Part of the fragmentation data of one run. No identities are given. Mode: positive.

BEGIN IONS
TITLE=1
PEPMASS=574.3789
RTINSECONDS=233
89.061 5
103.075 14
129.090 7
133.088 4
147.102 7
164.918 5
165.084 9
173.121 13
177.114 5
191.127 5
295.167 5
333.038 5
361.034 5
421.216 5
557.350 7
571.325 5
572.383 5
574.379 100
END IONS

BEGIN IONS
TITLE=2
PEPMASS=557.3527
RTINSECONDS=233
103.076 52
129.093 100
136.999 51
140.068 44
158.072 52
175.043 74
176.110 45
221.136 58
246.072 44
265.151 42
271.102 60
284.101 42
301.026 48
322.983 41
352.130 41
397.163 46
411.114 42
555.294 43
END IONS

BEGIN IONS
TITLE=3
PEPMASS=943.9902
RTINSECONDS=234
167.067 47
189.091 38
271.095 43
303.140 42
343.871 37
363.046 37
394.119 37
425.113 36
515.256 34
517.208 44
524.257 40
619.229 41
638.863 39
649.261 40
735.260 39
744.453 39
879.501 37
944.003 100
END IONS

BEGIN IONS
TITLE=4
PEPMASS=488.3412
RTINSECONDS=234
95.053 12
131.101 15
147.107 12
153.093 13
169.080 14
175.130 14
241.154 12
326.045 12
343.226 13
385.244 13
395.256 13
448.330 12
455.230 12
455.260 14
472.432 19
484.577 17
485.273 12
488.344 100
END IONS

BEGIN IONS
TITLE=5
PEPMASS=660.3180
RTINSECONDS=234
140.073 16
149.062 18
153.113 16
181.045 18
190.136 18
191.068 16
194.090 17
207.059 18
209.079 17
309.112 16
344.158 17
413.152 16
473.195 37
474.197 24
569.206 16
588.268 17
642.728 16
660.319 100
END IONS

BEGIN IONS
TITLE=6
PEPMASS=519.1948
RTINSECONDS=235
95.010 21
149.098 19
182.104 17
195.108 17
207.846 18
221.136 23
261.143 19
279.114 23
333.163 21
380.865 18
399.305 27
431.949 19
461.153 18
461.200 18
487.193 20
487.255 18
502.173 17
519.194 100
END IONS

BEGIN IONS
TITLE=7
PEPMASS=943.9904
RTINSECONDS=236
207.065 30
229.132 26
251.096 23
282.071 23
295.125 29
307.095 29
332.129 26
345.107 23
359.140 23
391.149 29
444.085 28
544.337 24
563.203 27
727.744 25
751.248 26
769.243 24
791.142 29
943.993 100
END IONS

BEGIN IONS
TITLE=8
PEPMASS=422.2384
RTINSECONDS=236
101.060 51
110.072 48
142.101 42
158.082 45
178.976 45
182.047 43
213.118 45
213.127 57
231.124 100
232.127 49
243.072 49
245.134 79
247.149 59
255.221 48
314.984 41
379.280 42
389.197 46
406.244 46
END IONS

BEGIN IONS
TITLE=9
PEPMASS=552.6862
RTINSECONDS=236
123.045 51
131.068 54
148.049 57
195.069 63
221.133 53
230.144 57
249.065 46
255.056 48
309.112 47
315.196 50
349.204 49
411.187 70
527.494 52
532.295 100
536.287 43
536.987 50
538.333 43
540.993 72
END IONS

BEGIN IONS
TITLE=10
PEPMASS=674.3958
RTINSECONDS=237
133.087 41
137.064 45
137.099 63
185.093 43
239.053 50
251.172 50
277.111 43
287.148 39
297.028 41
334.128 45
343.230 39
463.252 41
548.147 48
621.184 53
636.338 41
646.700 39
651.370 43
674.392 100
END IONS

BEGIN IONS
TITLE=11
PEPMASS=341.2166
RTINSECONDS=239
89.056 55
103.038 44
103.078 100
103.096 70
133.106 48
147.102 61
149.066 53
149.973 42
163.077 42
175.093 43
177.108 71
209.115 41
215.149 42
218.157 47
302.172 41
323.194 43
326.221 43
341.218 51
END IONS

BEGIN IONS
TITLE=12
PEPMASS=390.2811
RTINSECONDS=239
109.062 50
111.078 53
122.028 58
141.845 64
157.089 50
179.090 44
185.085 45
217.146 74
224.128 61
231.120 100
247.161 50
263.074 51
279.225 46
282.181 46
318.082 50
355.206 46
373.226 88
388.260 51
END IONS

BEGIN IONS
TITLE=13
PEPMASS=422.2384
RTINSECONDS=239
111.077 47
125.057 42
167.108 56
176.099 39
187.100 45
189.110 45
217.125 46
235.126 50
236.139 44
243.116 48
245.140 95
353.122 45
385.221 66
386.228 46
387.125 41
387.198 100
403.272 41
422.236 46
END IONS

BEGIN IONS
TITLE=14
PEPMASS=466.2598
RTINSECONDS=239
123.042 70
125.100 59
139.049 86
157.121 58
163.077 91
171.097 69
183.099 67
185.131 63
201.863 66
231.126 64
267.084 65
276.109 72
345.147 59
355.165 78
375.210 59
425.478 69
431.224 100
463.235 64
END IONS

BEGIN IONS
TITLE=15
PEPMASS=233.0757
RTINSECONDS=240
155.070 23
173.081 38
180.070 43
190.968 36
197.115 26
201.093 33
217.116 29
217.146 55
233.077 100
END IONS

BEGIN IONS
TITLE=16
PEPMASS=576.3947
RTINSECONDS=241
87.104 30
95.086 27
103.078 27
107.085 27
147.121 34
175.111 24
175.130 33
177.106 25
229.135 25
252.130 28
262.819 30
286.165 33
469.158 26
474.192 29
485.304 27
505.281 26
525.263 28
576.395 100
END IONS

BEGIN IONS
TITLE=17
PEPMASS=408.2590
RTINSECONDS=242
101.058 67
200.135 62
201.076 54
203.074 100
217.142 57
223.136 68
227.131 87
231.129 54
238.061 52
246.134 69
277.234 62
364.274 55
371.197 61
374.221 75
381.187 68
390.162 70
400.661 61
401.732 71
END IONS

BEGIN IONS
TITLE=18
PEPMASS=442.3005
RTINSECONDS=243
103.077 27
117.088 9
127.115 4
147.102 21
148.100 8
149.110 4
161.144 5
191.130 4
216.961 5
235.154 7
279.173 4
305.162 4
340.679 4
341.211 8
375.179 5
389.194 5
425.314 5
442.300 100
END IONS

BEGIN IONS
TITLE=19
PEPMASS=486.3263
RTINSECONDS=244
101.058 15
103.074 41
133.083 12
147.103 16
167.108 15
180.837 15
221.168 18
235.123 16
249.131 13
263.183 17
312.175 12
348.650 16
429.156 12
451.256 13
467.240 13
483.218 13
484.179 12
486.329 100
END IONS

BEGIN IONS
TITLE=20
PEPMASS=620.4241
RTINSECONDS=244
95.049 53
127.037 39
130.050 42
135.079 38
147.102 35
181.048 46
209.115 37
225.046 42
316.927 36
337.114 39
353.194 35
361.166 40
415.178 47
433.980 39
449.290 40
463.107 47
586.331 54
620.421 100
END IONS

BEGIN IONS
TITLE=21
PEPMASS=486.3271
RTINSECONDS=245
87.083 3
89.061 4
103.075 21
131.107 3
133.087 3
147.101 18
147.126 3
148.105 5
166.094 3
181.070 3
191.128 5
192.129 3
271.104 4
349.230 3
427.268 3
460.159 3
484.753 3
486.328 100
END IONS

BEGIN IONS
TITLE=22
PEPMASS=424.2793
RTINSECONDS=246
109.067 67
147.080 66
210.117 79
227.145 72
263.145 61
268.157 63
269.169 100
277.221 73
305.023 57
344.657 73
351.242 67
357.127 55
358.876 72
359.257 62
378.268 72
380.206 56
386.257 72
424.283 96
END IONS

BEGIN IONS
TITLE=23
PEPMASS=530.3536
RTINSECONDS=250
103.078 23
129.090 29
133.065 28
159.116 35
167.072 25
182.936 29
185.134 25
192.132 25
193.125 24
236.164 19
278.189 22
311.185 30
338.049 33
359.166 19
361.211 25
479.314 23
527.247 20
530.355 100
END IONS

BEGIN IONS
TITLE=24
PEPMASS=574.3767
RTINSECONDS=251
103.075 51
105.070 15
117.091 11
140.066 15
147.100 24
164.087 17
233.115 12
321.833 11
353.242 12
367.243 11
376.208 12
417.113 11
462.456 16
489.869 13
532.487 10
537.277 11
561.369 12
574.379 100
END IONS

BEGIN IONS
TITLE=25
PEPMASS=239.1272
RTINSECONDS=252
99.077 25
105.035 29
109.064 14
109.095 26
111.131 42
117.092 29
131.036 29
149.069 38
155.070 20
157.051 38
163.075 100
164.076 23
165.171 22
167.105 36
193.064 32
195.119 40
202.126 20
223.121 15
END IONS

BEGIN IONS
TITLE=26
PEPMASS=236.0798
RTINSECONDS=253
100.989 15
120.084 8
127.073 10
127.088 11
145.019 8
155.073 42
156.076 9
163.029 11
172.052 17
173.086 13
179.058 8
181.053 13
193.036 11
195.997 10
203.025 13
203.059 9
214.085 20
236.079 100
END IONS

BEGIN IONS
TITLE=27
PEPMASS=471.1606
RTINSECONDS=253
123.080 19
155.072 16
177.092 17
190.122 25
197.115 16
209.152 19
232.206 17
282.191 16
283.170 17
291.089 15
316.124 20
372.278 16
397.092 17
399.103 18
451.273 19
461.281 15
469.253 19
471.163 100
END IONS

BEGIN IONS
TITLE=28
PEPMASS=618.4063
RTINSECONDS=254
103.074 14
104.045 19
239.130 18
291.154 19
321.000 13
323.019 14
326.074 13
329.287 12
359.208 16
372.957 13
419.256 18
427.223 23
480.878 15
482.309 13
544.212 13
551.228 14
557.993 13
618.403 100
END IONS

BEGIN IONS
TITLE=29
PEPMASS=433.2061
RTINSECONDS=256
113.059 74
137.059 67
153.093 68
155.077 67
188.886 75
199.077 73
203.091 71
208.110 78
217.145 81
249.075 100
261.107 71
269.167 67
305.196 71
315.143 75
319.140 77
322.126 78
351.224 67
417.223 81
END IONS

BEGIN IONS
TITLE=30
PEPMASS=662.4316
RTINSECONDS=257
103.074 54
147.097 34
181.072 39
188.086 46
213.157 30
229.036 30
266.091 32
267.165 37
277.219 33
286.145 35
319.107 30
348.216 46
349.203 39
425.175 37
511.432 32
598.349 35
628.265 38
662.439 100
END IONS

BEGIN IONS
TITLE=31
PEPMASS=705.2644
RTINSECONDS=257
103.077 39
121.061 25
140.104 27
205.079 25
220.988 26
245.112 30
251.077 36
254.837 30
307.203 25
309.207 31
339.113 36
349.111 32
358.925 27
454.149 35
474.846 27
530.200 25
585.340 30
705.270 100
END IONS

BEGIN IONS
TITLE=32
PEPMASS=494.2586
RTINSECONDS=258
155.071 36
156.086 22
167.110 16
173.083 23
217.109 37
249.119 18
261.135 20
269.990 17
301.167 19
389.186 29
390.186 16
441.243 15
452.135 17
459.209 15
474.315 17
477.234 100
478.230 20
494.259 51
END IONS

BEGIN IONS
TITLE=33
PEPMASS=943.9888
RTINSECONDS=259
119.097 35
137.071 26
151.107 28
191.001 35
315.114 30
425.257 56
438.672 32
448.124 32
450.172 29
473.042 28
538.278 27
607.125 32
690.652 34
816.379 31
844.547 31
861.746 30
883.402 30
943.989 100
END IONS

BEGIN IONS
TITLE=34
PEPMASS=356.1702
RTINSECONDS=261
103.080 23
104.076 20
105.033 22
128.827 21
149.060 100
149.090 22
150.061 23
151.102 16
173.080 19
177.053 20
177.132 19
211.098 49
212.098 19
227.130 24
303.203 18
311.911 19
320.227 16
327.144 16
END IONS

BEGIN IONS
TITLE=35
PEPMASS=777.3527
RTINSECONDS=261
139.049 36
203.065 32
211.138 31
234.100 34
283.070 28
289.092 35
309.112 29
371.228 31
416.773 28
459.303 30
474.257 30
476.229 30
547.184 28
654.372 35
705.415 30
738.471 30
744.247 28
777.354 100
END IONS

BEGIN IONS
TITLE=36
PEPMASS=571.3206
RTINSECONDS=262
107.085 44
123.115 49
125.066 47
192.079 50
205.047 47
228.122 45
235.094 61
237.158 45
241.160 54
324.226 44
349.783 47
361.219 62
365.175 59
371.220 100
372.220 54
479.279 47
548.505 50
571.320 61
END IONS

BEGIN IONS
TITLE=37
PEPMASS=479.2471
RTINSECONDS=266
129.057 100
142.092 47
155.069 95
173.081 57
175.103 34
199.097 31
199.138 44
201.107 86
217.109 86
251.169 40
261.131 68
263.148 86
267.217 40
450.163 57
458.059 52
476.264 39
477.213 48
477.323 37
END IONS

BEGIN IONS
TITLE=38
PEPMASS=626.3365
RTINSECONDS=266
104.976 49
153.066 55
155.073 47
156.086 42
174.082 43
181.123 50
190.065 40
191.069 47
199.091 50
202.126 55
234.155 42
261.130 66
264.087 45
265.086 42
381.106 45
422.269 41
599.220 41
626.340 100
END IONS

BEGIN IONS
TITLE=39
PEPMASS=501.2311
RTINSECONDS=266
133.060 9
137.064 10
143.067 13
144.113 17
146.091 10
177.114 11
197.110 11
217.145 9
229.084 10
243.097 9
289.153 9
327.220 11
395.070 15
397.025 11
415.240 11
428.864 10
482.287 11
501.226 100
END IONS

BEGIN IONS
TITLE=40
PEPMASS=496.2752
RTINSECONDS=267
99.083 46
130.096 44
157.083 80
173.076 100
174.087 81
193.122 44
201.114 68
201.146 48
217.110 65
245.156 44
261.130 44
266.165 49
291.188 49
314.219 46
433.199 57
479.249 50
479.419 42
496.279 46
END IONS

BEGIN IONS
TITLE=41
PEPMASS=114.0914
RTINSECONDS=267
113.057 25
114.093 100
END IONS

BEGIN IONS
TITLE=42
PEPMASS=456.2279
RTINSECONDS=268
99.042 26
125.059 32
135.081 28
149.095 31
159.078 39
163.070 31
164.071 29
259.168 28
299.145 27
303.099 36
320.099 31
395.189 31
399.190 35
423.236 39
437.210 28
441.157 31
454.242 32
456.229 100
END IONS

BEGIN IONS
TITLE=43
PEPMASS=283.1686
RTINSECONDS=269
97.063 61
97.101 70
107.050 100
111.081 96
133.070 93
164.148 60
168.145 54
179.106 70
179.141 73
194.087 78
219.136 63
241.034 66
265.067 33
266.175 46
267.120 49
283.166 75
END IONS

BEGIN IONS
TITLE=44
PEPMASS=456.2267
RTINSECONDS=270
80.949 97
97.063 83
101.062 80
143.951 86
202.109 99
203.091 79
214.045 97
217.139 74
259.167 76
293.148 73
355.068 77
358.180 85
365.227 100
389.040 82
392.979 83
435.231 85
441.332 96
442.226 80
END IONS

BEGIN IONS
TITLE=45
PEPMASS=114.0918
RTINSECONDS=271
114.064 14
114.092 100
114.146 7
114.204 4
114.329 5
END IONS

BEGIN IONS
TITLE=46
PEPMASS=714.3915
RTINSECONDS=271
157.099 64
173.081 58
177.114 68
196.098 65
214.109 50
219.280 50
227.127 50
259.151 49
283.150 50
311.272 47
357.172 52
368.240 65
375.233 49
461.252 53
475.236 49
542.182 52
577.340 47
714.388 100
END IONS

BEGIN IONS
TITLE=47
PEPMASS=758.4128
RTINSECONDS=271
115.074 15
137.061 15
147.039 18
149.095 15
155.072 27
199.096 17
217.110 15
261.132 26
305.179 18
370.737 18
433.123 16
446.652 16
455.255 20
459.221 16
628.320 15
741.393 19
742.389 20
758.415 100
END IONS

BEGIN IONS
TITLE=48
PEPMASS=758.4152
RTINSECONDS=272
111.046 30
155.068 34
173.077 30
181.096 31
215.067 39
217.101 58
260.174 30
261.129 40
273.108 34
287.158 29
315.199 32
368.177 29
389.190 32
433.268 32
505.162 30
634.374 41
741.382 30
758.407 100
END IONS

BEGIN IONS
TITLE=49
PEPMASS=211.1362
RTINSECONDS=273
107.068 45
127.115 54
133.085 57
149.062 100
152.946 46
152.975 45
169.941 29
175.038 39
193.081 40
193.103 50
193.150 36
195.127 32
END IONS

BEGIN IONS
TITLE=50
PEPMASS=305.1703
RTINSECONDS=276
82.067 51
84.046 48
97.103 49
113.055 39
115.108 39
123.117 69
137.061 44
139.110 29
151.071 45
151.137 46
170.117 100
217.078 32
223.171 34
229.060 42
264.065 40
281.077 35
288.153 39
305.167 40
END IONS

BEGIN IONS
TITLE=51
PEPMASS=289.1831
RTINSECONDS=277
83.025 41
83.050 48
95.088 51
97.069 37
107.083 38
111.077 59
123.123 41
132.103 52
147.117 41
179.003 35
179.068 37
204.061 57
220.932 46
221.009 61
236.204 43
271.115 55
271.174 100
284.923 41
END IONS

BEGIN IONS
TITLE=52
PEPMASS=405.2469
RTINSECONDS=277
111.044 53
129.053 35
139.048 100
141.143 32
149.132 38
202.117 31
211.135 38
215.181 30
229.141 35
271.089 37
277.072 38
293.203 37
340.191 49
348.216 40
388.119 39
389.242 36
389.290 40
390.057 35
END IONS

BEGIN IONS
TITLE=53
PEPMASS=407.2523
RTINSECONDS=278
93.044 16
99.044 18
101.057 14
111.044 24
121.037 46
121.103 18
125.095 14
139.050 29
141.096 14
162.079 14
189.162 16
233.073 17
327.198 14
328.825 15
336.242 14
337.172 14
366.752 16
407.251 100
END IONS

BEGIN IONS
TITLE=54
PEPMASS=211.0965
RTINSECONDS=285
99.038 56
149.064 78
152.006 32
170.967 46
175.101 81
177.135 28
191.119 43
193.111 34
195.125 47
200.128 95
209.136 100
END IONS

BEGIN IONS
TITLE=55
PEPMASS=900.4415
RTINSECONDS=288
111.048 71
217.108 100
311.139 44
329.247 46
389.244 59
433.255 55
441.161 47
451.231 49
522.933 52
540.268 44
557.298 55
608.894 46
615.253 48
623.337 59
649.303 46
784.263 52
865.426 46
900.449 63
END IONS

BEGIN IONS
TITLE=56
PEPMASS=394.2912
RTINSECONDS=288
104.071 81
125.060 19
129.098 24
133.104 21
181.124 21
189.123 17
202.873 14
209.153 16
225.112 13
225.148 17
242.220 13
269.908 14
271.121 15
304.048 17
315.111 17
344.151 18
391.703 13
394.294 100
END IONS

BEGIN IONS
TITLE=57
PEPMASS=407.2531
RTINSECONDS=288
115.036 15
123.076 18
137.059 16
139.050 19
139.068 22
149.028 24
169.103 27
209.193 15
223.195 18
233.188 13
257.146 16
279.237 25
307.095 18
371.013 13
373.199 13
389.232 16
405.268 29
407.254 100
END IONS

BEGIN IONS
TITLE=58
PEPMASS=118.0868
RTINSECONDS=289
89.262 10
118.087 100
END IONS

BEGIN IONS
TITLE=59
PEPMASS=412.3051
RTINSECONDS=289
99.078 60
104.071 73
107.087 100
135.118 67
164.921 58
197.119 96
241.139 79
259.165 94
261.111 60
299.204 79
310.288 67
321.944 63
322.905 70
340.162 84
355.124 60
377.285 84
382.889 90
394.292 70
END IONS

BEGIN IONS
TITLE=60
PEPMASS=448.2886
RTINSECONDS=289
125.096 54
133.069 51
135.114 47
140.068 59
168.034 56
193.128 42
227.123 99
243.160 47
245.139 100
259.123 48
269.171 55
295.201 46
295.263 65
300.971 70
341.123 46
413.254 65
414.249 45
446.296 70
END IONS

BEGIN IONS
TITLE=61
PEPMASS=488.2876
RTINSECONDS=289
97.099 53
117.058 40
135.116 44
189.130 46
227.126 64
243.159 39
245.140 100
246.141 39
264.175 42
283.155 46
288.916 45
341.200 39
363.725 44
399.238 41
440.194 41
454.245 46
455.256 39
469.282 42
END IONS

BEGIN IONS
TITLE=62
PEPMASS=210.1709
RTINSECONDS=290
96.083 27
100.100 75
101.024 60
105.034 40
125.095 28
149.060 100
154.096 42
175.096 21
191.149 48
195.127 30
END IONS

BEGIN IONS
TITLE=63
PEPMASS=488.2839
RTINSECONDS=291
135.081 46
181.054 44
194.151 46
217.157 40
239.173 35
245.128 40
247.174 37
282.191 44
296.186 43
307.992 54
315.189 37
323.187 47
363.183 42
365.201 37
405.263 54
463.043 37
468.294 53
486.307 100
END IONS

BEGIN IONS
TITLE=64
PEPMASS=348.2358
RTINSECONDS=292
109.104 35
135.074 30
155.057 36
155.109 20
171.101 63
189.113 100
190.117 37
203.125 39
204.135 22
215.123 20
221.115 23
229.195 35
235.132 27
277.181 32
288.059 23
312.217 26
313.205 41
333.271 33
END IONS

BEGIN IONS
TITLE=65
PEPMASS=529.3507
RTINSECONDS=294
94.050 43
97.105 48
107.089 42
125.095 34
143.106 38
145.048 31
177.121 39
187.119 39
217.160 35
227.062 31
227.129 35
283.090 37
317.161 41
339.176 33
408.655 45
457.285 36
493.305 40
529.346 100
END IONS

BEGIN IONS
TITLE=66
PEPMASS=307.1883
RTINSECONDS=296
85.100 48
116.027 52
127.111 50
137.064 49
143.106 57
162.084 56
178.081 48
179.084 56
179.146 100
187.070 57
189.091 50
200.082 48
229.081 57
233.155 71
240.161 67
253.214 63
277.131 52
299.170 62
END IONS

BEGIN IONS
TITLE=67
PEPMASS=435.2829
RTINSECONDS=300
139.047 62
157.086 21
182.066 19
188.026 34
226.115 19
251.200 20
252.036 32
279.154 23
313.078 23
327.065 19
398.273 20
401.020 18
403.112 27
404.099 22
415.208 27
419.236 21
433.149 22
435.280 100
END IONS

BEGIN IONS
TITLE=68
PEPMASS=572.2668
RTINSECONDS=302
105.033 100
133.090 57
149.060 57
150.066 52
155.072 88
155.114 48
173.079 41
199.098 43
217.110 57
263.209 43
309.168 47
339.154 50
345.147 41
383.202 43
385.251 47
415.252 42
427.196 74
539.292 65
END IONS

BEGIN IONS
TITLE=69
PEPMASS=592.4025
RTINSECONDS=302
109.102 85
133.097 51
165.017 42
215.059 58
227.126 100
229.138 68
264.129 40
377.192 45
379.210 42
383.917 69
415.227 41
417.249 40
439.269 88
441.245 42
453.260 48
458.272 41
539.104 40
539.368 71
END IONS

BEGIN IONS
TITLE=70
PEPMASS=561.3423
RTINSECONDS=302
111.079 40
123.038 42
125.060 47
134.066 44
150.070 45
161.098 45
171.097 41
189.110 42
311.185 48
313.099 40
319.225 42
344.151 42
391.137 47
487.329 42
501.033 48
559.242 69
559.313 70
561.342 100
END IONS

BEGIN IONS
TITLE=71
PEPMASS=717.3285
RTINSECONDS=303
127.073 8
163.108 8
173.097 9
217.107 8
341.148 8
346.153 9
385.234 8
423.193 9
441.291 10
511.239 8
591.706 8
607.379 8
630.704 8
634.314 9
705.478 8
714.164 8
714.412 8
717.327 100
END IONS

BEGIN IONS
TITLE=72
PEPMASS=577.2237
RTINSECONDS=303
84.036 13
101.070 13
169.108 14
205.118 14
219.136 14
245.141 15
250.152 13
267.181 13
292.145 15
383.290 15
393.263 14
397.124 18
417.101 15
488.849 15
543.336 20
574.278 14
574.382 13
577.224 100
END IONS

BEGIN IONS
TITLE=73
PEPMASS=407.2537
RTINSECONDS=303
95.082 25
113.934 27
121.035 28
151.146 24
153.083 36
195.950 25
255.122 32
274.968 26
289.105 27
303.171 28
327.220 24
358.101 30
381.171 25
386.867 42
389.241 51
391.243 22
402.298 35
407.252 100
END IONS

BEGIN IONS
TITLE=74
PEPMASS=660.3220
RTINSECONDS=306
105.031 26
149.060 100
150.060 13
155.069 35
173.084 17
211.096 30
212.101 19
217.107 13
261.133 20
365.163 43
366.163 17
389.178 19
433.206 86
477.231 19
581.255 13
582.262 13
644.302 15
660.324 65
END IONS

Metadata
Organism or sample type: Homo sapiens
Acquired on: maXis
Sample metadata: treatment: common beauty products applied; time: week 6.5; material: skin swab, Face; clinical group: healthy; method: C18 positive ESI, maXis Q-TOF
Data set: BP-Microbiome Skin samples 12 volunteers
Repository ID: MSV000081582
